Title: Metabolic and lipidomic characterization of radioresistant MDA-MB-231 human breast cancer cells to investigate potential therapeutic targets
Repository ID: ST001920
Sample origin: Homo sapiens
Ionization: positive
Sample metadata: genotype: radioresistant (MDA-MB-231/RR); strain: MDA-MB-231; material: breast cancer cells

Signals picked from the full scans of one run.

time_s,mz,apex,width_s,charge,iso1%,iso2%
52,944.9,2.2e4,2,-,-,-
52,1168.5,2.2e4,3,1,73,-
52,813.3,2.1e4,3,-,-,-
52,766.4,1.9e4,3,-,-,-
52,600.1,1.8e4,5,-,-,-
52,1028.2,1.7e4,1,-,-,-
52,776.3,2.8e4,4,1,54,-
52,778.3,2.4e4,3,-,-,-
52,687.0,2.3e4,8,-,-,-
52,680.0,2.2e4,7,1,64,-
52,1056.2,2.2e4,3,-,-,-
52,724.3,2.0e4,2,-,-,-
52,825.5,2.0e4,5,-,-,-
52,984.7,1.8e4,1,-,-,-
52,742.4,1.7e4,2,-,-,-
52,841.3,1.6e4,4,-,-,-
52,815.9,3.1e4,7,-,-,-
52,504.7,2.9e4,4,-,-,-
52,811.8,2.6e4,7,-,-,-
52,1026.5,2.3e4,2,-,-,-
52,630.9,2.2e4,8,-,-,-
52,911.9,2.0e4,2,-,-,-
52,641.7,1.9e4,3,-,-,-
52,840.6,1.9e4,4,-,-,-
52,1042.1,1.8e4,2,-,-,-
52,721.3,3.0e4,8,1,51,-
52,626.0,2.7e4,10,-,-,-
52,748.7,2.5e4,3,-,-,-
52,623.9,2.5e4,5,-,-,-
52,919.6,2.3e4,2,-,-,-
52,643.1,2.1e4,6,-,-,-
52,763.6,2.1e4,2,-,-,-
52,705.5,1.9e4,5,-,-,-
52,943.5,1.8e4,1,-,-,-
52,1025.6,1.7e4,1,-,-,-
52,876.4,1.6e4,2,-,-,-
52,581.2,2.3e4,1,-,-,-
52,596.9,2.2e4,5,-,-,-
52,718.6,2.2e4,1,-,-,-
52,671.8,2.1e4,2,-,-,-
52,763.7,2.0e4,11,-,-,-
52,1055.7,1.9e4,1,1,106,-
52,1040.0,1.8e4,4,-,-,-
52,625.0,3.3e4,6,-,-,-
52,809.4,2.5e4,11,-,-,-
52,783.9,2.3e4,2,-,-,-
52,730.5,2.3e4,12,-,-,-
52,615.7,2.1e4,2,-,-,-
52,582.9,2.1e4,3,-,-,-
52,623.0,2.0e4,2,-,-,-
52,1044.1,1.9e4,1,-,-,-
52,676.3,1.7e4,2,-,-,-
52,704.2,1.7e4,1,-,-,-
52,550.4,1.7e4,1,-,-,-
52,1073.4,1.7e4,1,-,-,-
52,589.9,1.7e4,1,-,-,-
52,1082.2,1.6e4,1,-,-,-
52,733.7,3.0e4,2,-,-,-
52,809.7,2.9e4,4,-,-,-
52,823.2,2.4e4,6,-,-,-
52,616.9,2.4e4,4,-,-,-
52,633.0,2.3e4,4,-,-,-
52,685.2,2.3e4,6,-,-,-
52,797.6,2.2e4,6,-,-,-
52,644.9,2.1e4,3,-,-,-
52,837.9,2.0e4,1,-,-,-
52,747.3,1.9e4,5,-,-,-
52,584.4,1.9e4,5,-,-,-
52,1086.5,1.7e4,2,-,-,-
52,987.2,1.7e4,4,-,-,-
52,987.5,1.7e4,4,-,-,-
53,627.0,2.6e4,3,-,-,-
53,763.2,2.5e4,8,-,-,-
53,756.4,2.3e4,2,-,-,-
53,744.4,2.2e4,8,-,-,-
53,825.3,2.2e4,3,-,-,-
53,565.3,1.9e4,4,-,-,-
53,566.2,1.7e4,3,-,-,-
53,1043.3,1.7e4,2,-,-,-
53,829.1,1.6e4,1,-,-,-
53,826.0,2.6e4,7,-,-,-
53,647.8,2.4e4,1,-,-,-
53,668.1,2.4e4,2,-,-,-
53,814.2,2.2e4,3,-,-,-
53,1030.8,1.9e4,1,-,-,-
53,538.3,1.7e4,2,-,-,-
53,532.5,3.4e4,1,-,-,-
53,1033.6,2.5e4,4,1,82,-
53,640.0,2.5e4,3,-,-,-
53,781.7,2.2e4,3,-,-,-
53,822.4,2.2e4,4,-,-,-
53,986.7,2.2e4,4,-,-,-
53,642.3,2.1e4,10,-,-,-
53,598.5,2.0e4,6,-,-,-
53,824.1,2.0e4,1,-,-,-
53,1037.6,1.7e4,1,-,-,-
53,844.5,1.7e4,5,-,-,-
53,775.0,2.6e4,2,-,-,-
53,623.9,2.4e4,3,-,-,-
53,565.0,2.3e4,9,-,-,-
53,826.7,1.8e4,1,-,-,-
53,730.7,1.8e4,1,-,-,-
53,646.9,1.8e4,5,-,-,-
53,617.7,1.7e4,1,-,-,-
53,594.2,3.5e4,5,-,-,-
53,985.1,3.0e4,3,-,-,-
53,810.5,3.0e4,6,-,-,-
53,776.4,2.8e4,7,-,-,-
53,641.9,2.5e4,5,-,-,-
53,809.0,2.0e4,1,-,-,-
53,591.5,1.8e4,2,-,-,-
53,1007.0,1.8e4,3,-,-,-
53,1034.2,1.7e4,2,-,-,-
53,680.9,1.7e4,3,-,-,-
53,687.6,1.6e4,1,-,-,-
53,608.0,2.9e4,2,-,-,-
53,537.4,2.5e4,1,-,-,-
53,639.2,2.4e4,15,-,-,-
53,795.6,2.3e4,12,-,-,-
53,1169.5,2.2e4,2,-,-,-
53,575.2,2.0e4,6,-,-,-
53,1169.2,2.0e4,1,-,-,-
53,1073.0,1.8e4,1,-,-,-
53,1037.3,1.7e4,1,-,-,-
53,707.2,1.7e4,3,-,-,-
53,598.0,2.5e4,2,-,-,-
53,794.8,2.2e4,1,-,-,-
53,1044.6,2.0e4,2,-,-,-
53,1042.6,2.0e4,11,1,74,-
53,770.5,2.0e4,2,-,-,-
53,1038.2,1.9e4,2,-,-,-
53,626.8,3.1e4,2,-,-,-
53,815.5,3.1e4,1,-,-,-
53,504.6,2.7e4,2,-,-,-
53,764.3,2.6e4,3,-,-,-
53,984.6,2.4e4,1,-,-,-
53,945.2,2.3e4,3,-,-,-
53,615.0,2.3e4,5,-,-,-
53,693.1,1.9e4,1,-,-,-
53,719.3,1.8e4,1,-,-,-
53,828.8,1.8e4,2,-,-,-
53,793.7,1.6e4,5,-,-,-
54,585.6,3.0e4,1,-,-,-
54,796.3,2.8e4,7,-,-,-
54,626.3,2.5e4,8,-,-,-
54,810.9,2.4e4,1,-,-,-
54,617.1,2.2e4,7,-,-,-
54,1008.2,2.1e4,4,-,-,-
54,806.4,2.1e4,3,-,-,-
54,523.3,2.0e4,4,-,-,-
54,677.4,2.0e4,1,-,-,-
54,551.8,1.8e4,1,-,-,-
54,679.9,1.8e4,1,-,-,-
54,736.5,1.8e4,1,-,-,-
54,985.1,2.8e4,4,-,-,-
54,811.7,2.7e4,7,-,-,-
54,833.2,2.6e4,2,-,-,-
54,746.7,2.6e4,1,-,-,-
54,615.0,2.4e4,1,-,-,-
54,687.1,2.3e4,8,-,-,-
54,692.7,2.0e4,4,-,-,-
54,1054.2,1.8e4,3,-,-,-
54,782.5,3.3e4,9,-,-,-
54,1014.6,2.9e4,2,-,-,-
54,624.2,2.7e4,8,-,-,-
54,485.3,2.4e4,3,-,-,-
54,629.3,2.2e4,1,-,-,-
54,811.9,2.1e4,3,-,-,-
54,897.1,2.1e4,3,-,-,-
54,643.3,1.9e4,3,-,-,-
54,574.7,1.7e4,5,-,-,-
54,744.4,2.3e4,7,-,-,-
54,823.7,2.3e4,6,-,-,-
54,772.7,2.0e4,3,-,-,-
54,597.0,1.9e4,7,-,-,-
54,896.2,1.7e4,1,-,-,-
54,631.3,2.1e4,1,-,-,-
54,597.4,1.7e4,2,-,-,-
54,1036.5,3.0e4,3,-,-,-
54,721.3,2.8e4,8,-,-,-
54,1033.5,2.5e4,10,-,-,-
54,522.5,2.5e4,7,-,-,-
54,748.3,2.3e4,3,-,-,-
54,756.4,1.7e4,2,-,-,-
54,807.8,2.5e4,4,-,-,-
54,598.6,2.3e4,13,-,-,-
54,480.8,2.2e4,2,-,-,-
54,827.1,1.7e4,3,-,-,-
54,734.4,3.0e4,2,1,74,-
54,747.5,2.8e4,4,-,-,-
54,752.1,2.8e4,1,-,-,-
54,986.7,1.9e4,3,-,-,-
54,597.9,1.8e4,2,-,-,-
54,754.4,1.7e4,5,-,-,-
55,584.7,3.0e4,2,-,-,-
55,685.0,3.0e4,4,1,60,-
55,808.8,2.8e4,1,-,-,-
55,718.4,2.7e4,2,1,63,-
55,532.5,2.6e4,1,-,-,-
55,640.9,2.4e4,14,-,-,-
